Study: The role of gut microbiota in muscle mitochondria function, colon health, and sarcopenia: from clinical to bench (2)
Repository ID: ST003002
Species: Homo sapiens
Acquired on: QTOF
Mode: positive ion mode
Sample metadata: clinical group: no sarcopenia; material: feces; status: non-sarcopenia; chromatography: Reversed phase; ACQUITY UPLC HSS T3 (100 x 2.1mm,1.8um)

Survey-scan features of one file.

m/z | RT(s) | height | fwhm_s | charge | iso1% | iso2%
127.075 | 274 | 3.6e2 | 10 | - | - | -
339.177 | 274 | 3.0e2 | 11 | - | - | -
433.113 | 274 | 2.8e2 | 5 | - | - | -
363.177 | 274 | 2.5e2 | 6 | - | - | -
211.133 | 274 | 7.1e2 | 10 | - | - | -
281.174 | 274 | 3.9e2 | 11 | - | - | -
237.110 | 274 | 3.7e2 | 10 | - | - | -
123.081 | 274 | 3.5e2 | 10 | - | - | -
141.091 | 274 | 3.4e2 | 6 | - | - | -
72.938 | 274 | 2.7e2 | 4 | - | - | -
197.154 | 275 | 5.0e2 | 10 | - | - | -
85.065 | 275 | 3.2e2 | 6 | - | - | -
214.988 | 275 | 2.6e2 | 4 | - | - | -
263.125 | 275 | 3.4e2 | 11 | - | - | -
81.033 | 275 | 3.1e2 | 4 | - | - | -
367.209 | 276 | 3.2e2 | 10 | - | - | -
325.200 | 276 | 2.8e2 | 5 | - | - | -
342.227 | 276 | 4.8e2 | 2 | - | - | -
141.040 | 276 | 2.3e2 | 4 | - | - | -
245.115 | 277 | 8.1e2 | 4 | - | - | -
341.148 | 277 | 6.3e2 | 2 | - | - | -
133.086 | 277 | 6.2e2 | 4 | - | - | -
332.207 | 277 | 4.7e2 | 10 | - | - | -
145.123 | 277 | 4.2e2 | 3 | - | - | -
323.184 | 277 | 3.9e2 | 11 | - | - | -
199.133 | 277 | 4.8e2 | 10 | - | - | -
159.991 | 277 | 3.8e2 | 2 | - | - | -
86.097 | 277 | 3.8e2 | 3 | - | - | -
340.211 | 278 | 4.7e2 | 2 | - | - | -
267.158 | 278 | 4.4e2 | 11 | - | - | -
309.168 | 278 | 4.3e2 | 10 | - | - | -
179.106 | 278 | 3.5e2 | 8 | - | - | -
269.174 | 278 | 3.2e2 | 4 | - | - | -
355.173 | 278 | 2.9e2 | 8 | - | - | -
253.179 | 278 | 2.8e2 | 4 | - | - | -
397.125 | 279 | 8.7e2 | 3 | - | - | -
109.065 | 279 | 3.0e2 | 4 | - | - | -
365.193 | 279 | 3.0e2 | 5 | - | - | -
175.028 | 279 | 2.8e2 | 5 | - | - | -
251.163 | 280 | 3.7e2 | 5 | - | - | -
311.146 | 280 | 3.3e2 | 4 | - | - | -
303.134 | 280 | 3.7e2 | 6 | - | - | -
102.969 | 280 | 3.7e2 | 3 | - | - | -
307.189 | 280 | 2.6e2 | 4 | - | - | -
95.086 | 281 | 4.3e2 | 10 | - | - | -
155.047 | 281 | 8.2e2 | 3 | - | - | -
127.015 | 281 | 4.9e2 | 2 | - | - | -
343.164 | 282 | 5.1e2 | 7 | - | - | -
315.136 | 283 | 6.8e2 | 5 | - | - | -
341.147 | 284 | 4.3e2 | 2 | - | - | -
319.164 | 285 | 7.6e2 | 6 | - | - | -
345.096 | 287 | 6.3e2 | 3 | - | - | -
71.953 | 287 | 3.2e2 | 4 | - | - | -
197.118 | 289 | 3.0e2 | 5 | - | - | -
332.207 | 290 | 3.4e2 | 7 | - | - | -
430.225 | 290 | 6.2e2 | 3 | - | - | -
210.022 | 291 | 4.5e2 | 2 | - | - | -
281.136 | 291 | 3.2e2 | 7 | - | - | -
199.133 | 291 | 4.7e2 | 21 | - | - | -
309.167 | 292 | 3.2e2 | 7 | - | - | -
309.205 | 292 | 8.4e2 | 76 | - | - | -
307.151 | 292 | 3.8e2 | 18 | - | - | -
322.105 | 293 | 5.8e2 | 3 | - | - | -
155.975 | 293 | 2.9e2 | 4 | - | - | -
381.187 | 293 | 2.8e2 | 4 | - | - | -
345.096 | 294 | 7.8e2 | 4 | - | - | -
367.209 | 294 | 5.1e2 | 39 | - | - | -
241.143 | 294 | 3.7e2 | 11 | - | - | -
213.149 | 295 | 7.0e2 | 44 | - | - | -
466.222 | 295 | 6.5e2 | 3 | - | - | -
102.969 | 295 | 3.1e2 | 14 | - | - | -
337.162 | 295 | 4.4e2 | 21 | - | - | -
355.164 | 296 | 8.3e2 | 3 | - | - | -
209.105 | 296 | 6.2e2 | 3 | - | - | -
240.123 | 296 | 6.1e2 | 2 | - | - | -
301.155 | 296 | 4.9e2 | 2 | - | - | -
232.095 | 296 | 3.1e2 | 2 | - | - | -
210.113 | 296 | 9.1e2 | 3 | - | - | -
223.132 | 296 | 3.6e2 | 23 | - | - | -
351.189 | 297 | 3.7e2 | 3 | - | - | -
114.949 | 297 | 3.5e2 | 6 | - | - | -
607.311 | 297 | 3.4e2 | 5 | - | - | -
85.065 | 297 | 3.2e2 | 3 | - | - | -
264.114 | 298 | 4.4e2 | 3 | - | - | -
277.047 | 298 | 3.1e2 | 3 | - | - | -
291.196 | 298 | 3.0e2 | 5 | - | - | -
295.152 | 298 | 5.5e2 | 42 | - | - | -
332.207 | 298 | 2.9e2 | 9 | - | - | -
269.174 | 299 | 3.6e2 | 9 | - | - | -
253.179 | 299 | 3.2e2 | 9 | - | - | -
164.136 | 299 | 3.1e2 | 4 | - | - | -
225.148 | 300 | 7.6e2 | 38 | - | - | -
293.136 | 300 | 4.0e2 | 15 | - | - | -
355.172 | 300 | 3.0e2 | 3 | - | - | -
71.953 | 300 | 3.4e2 | 5 | - | - | -
281.136 | 300 | 3.1e2 | 7 | - | - | -
253.142 | 301 | 6.5e2 | 18 | - | - | -
255.159 | 301 | 4.7e2 | 55 | - | - | -
289.070 | 301 | 3.5e2 | 4 | - | - | -
153.019 | 302 | 8.0e2 | 4 | - | - | -
235.131 | 302 | 7.5e2 | 52 | - | - | -
621.326 | 302 | 5.3e2 | 10 | - | - | -
193.122 | 302 | 4.3e2 | 29 | - | - | -
239.126 | 302 | 3.2e2 | 15 | - | - | -
290.195 | 302 | 2.5e2 | 6 | - | - | -
396.270 | 302 | 8.6e2 | 4 | - | - | -
375.107 | 302 | 4.7e2 | 2 | - | - | -
99.044 | 302 | 4.6e2 | 18 | - | - | -
385.147 | 303 | 8.6e2 | 3 | - | - | -
211.133 | 303 | 4.9e2 | 54 | - | - | -
95.049 | 303 | 3.5e2 | 21 | - | - | -
363.170 | 303 | 3.2e2 | 2 | - | - | -
762.506 | 304 | 4.0e2 | 2 | - | - | -
251.125 | 305 | 4.6e2 | 54 | - | - | -
265.141 | 305 | 7.6e2 | 30 | - | - | -
307.189 | 305 | 6.4e2 | 15 | - | - | -
243.158 | 305 | 3.1e2 | 5 | - | - | -
127.075 | 306 | 4.6e2 | 53 | - | - | -
157.974 | 307 | 3.5e2 | 20 | - | - | -
297.168 | 307 | 3.0e2 | 7 | - | - | -
363.177 | 307 | 2.7e2 | 6 | - | - | -
259.938 | 307 | 2.6e2 | 4 | - | - | -
575.187 | 309 | 8.9e2 | 3 | - | - | -
345.051 | 309 | 8.2e2 | 4 | - | - | -
146.071 | 309 | 5.4e2 | 3 | - | - | -
242.129 | 309 | 5.0e2 | 3 | - | - | -
70.056 | 309 | 3.8e2 | 2 | - | - | -
381.188 | 309 | 2.7e2 | 6 | - | - | -
133.031 | 310 | 4.2e2 | 2 | - | - | -
163.042 | 310 | 7.7e2 | 3 | - | - | -
309.167 | 310 | 3.9e2 | 33 | - | - | -
349.198 | 311 | 6.9e2 | 63 | - | - | -
314.305 | 311 | 6.5e2 | 3 | - | - | -
287.055 | 311 | 6.7e2 | 8 | - | - | -
253.181 | 311 | 3.6e2 | 3 | - | - | -
251.163 | 312 | 7.0e2 | 52 | - | - | -
242.174 | 312 | 4.0e2 | 2 | - | - | -
85.065 | 312 | 3.8e2 | 28 | - | - | -
159.992 | 312 | 3.0e2 | 5 | - | - | -
347.183 | 312 | 5.4e2 | 61 | - | - | -
332.207 | 312 | 3.3e2 | 6 | - | - | -
239.126 | 312 | 3.0e2 | 4 | - | - | -
173.961 | 312 | 2.7e2 | 5 | - | - | -
333.181 | 313 | 4.7e2 | 2 | - | - | -
269.136 | 313 | 3.1e2 | 10 | - | - | -
339.178 | 313 | 2.7e2 | 10 | - | - | -
99.980 | 313 | 4.2e2 | 40 | - | - | -
175.028 | 313 | 3.0e2 | 6 | - | - | -
95.086 | 315 | 6.4e2 | 34 | - | - | -
342.227 | 315 | 5.3e2 | 68 | - | - | -
113.060 | 315 | 5.2e2 | 41 | - | - | -
95.049 | 315 | 3.7e2 | 38 | - | - | -
337.162 | 315 | 3.7e2 | 18 | - | - | -
383.203 | 315 | 3.2e2 | 22 | - | - | -
267.158 | 316 | 5.6e2 | 57 | - | - | -
183.138 | 316 | 3.8e2 | 10 | - | - | -
240.987 | 316 | 3.8e2 | 30 | - | - | -
253.179 | 316 | 2.9e2 | 2 | - | - | -
363.177 | 316 | 2.5e2 | 5 | - | - | -
321.167 | 316 | 4.7e2 | 69 | - | - | -
269.174 | 316 | 3.4e2 | 9 | - | - | -
307.188 | 317 | 7.5e2 | 60 | - | - | -
159.992 | 317 | 3.6e2 | 5 | - | - | -
241.179 | 317 | 3.4e2 | 7 | - | - | -
137.097 | 317 | 2.5e2 | 3 | - | - | -
81.070 | 318 | 6.1e2 | 48 | - | - | -
189.079 | 318 | 4.0e2 | 2 | - | - | -
307.151 | 318 | 3.1e2 | 12 | - | - | -
281.136 | 318 | 3.0e2 | 10 | - | - | -
211.170 | 319 | 5.8e2 | 40 | - | - | -
195.039 | 321 | 4.6e2 | 2 | - | - | -
325.199 | 321 | 5.3e2 | 37 | - | - | -
80.948 | 321 | 2.6e2 | 3 | - | - | -
360.237 | 322 | 5.8e2 | 65 | - | - | -
239.164 | 322 | 6.7e2 | 50 | - | - | -
222.147 | 322 | 6.1e2 | 14 | - | - | -
373.273 | 322 | 5.9e2 | 2 | - | - | -
365.193 | 322 | 5.7e2 | 82 | - | - | -
395.240 | 322 | 5.6e2 | 2 | - | - | -
351.214 | 323 | 3.2e2 | 10 | - | - | -
378.248 | 323 | 4.4e2 | 14 | - | - | -
274.144 | 324 | 7.3e2 | 3 | - | - | -
193.122 | 324 | 5.1e2 | 6 | - | - | -
359.110 | 324 | 3.3e2 | 2 | - | - | -
281.136 | 324 | 3.0e2 | 3 | - | - | -
81.033 | 324 | 2.8e2 | 2 | - | - | -
261.101 | 325 | 3.7e2 | 18 | - | - | -
279.157 | 325 | 6.8e2 | 55 | - | - | -
293.173 | 325 | 2.4e2 | 5 | - | - | -
267.195 | 326 | 9.2e2 | 42 | - | - | -
379.149 | 326 | 4.2e2 | 2 | - | - | -
247.169 | 326 | 2.9e2 | 5 | - | - | -
205.143 | 327 | 2.9e2 | 4 | - | - | -
339.178 | 327 | 2.8e2 | 4 | - | - | -
141.091 | 328 | 2.5e2 | 2 | - | - | -
269.173 | 329 | 3.3e2 | 10 | - | - | -
334.295 | 329 | 6.0e2 | 3 | - | - | -
107.967 | 330 | 4.7e2 | 59 | - | - | -
100.077 | 330 | 2.7e2 | 4 | - | - | -
397.089 | 331 | 7.8e2 | 3 | - | - | -
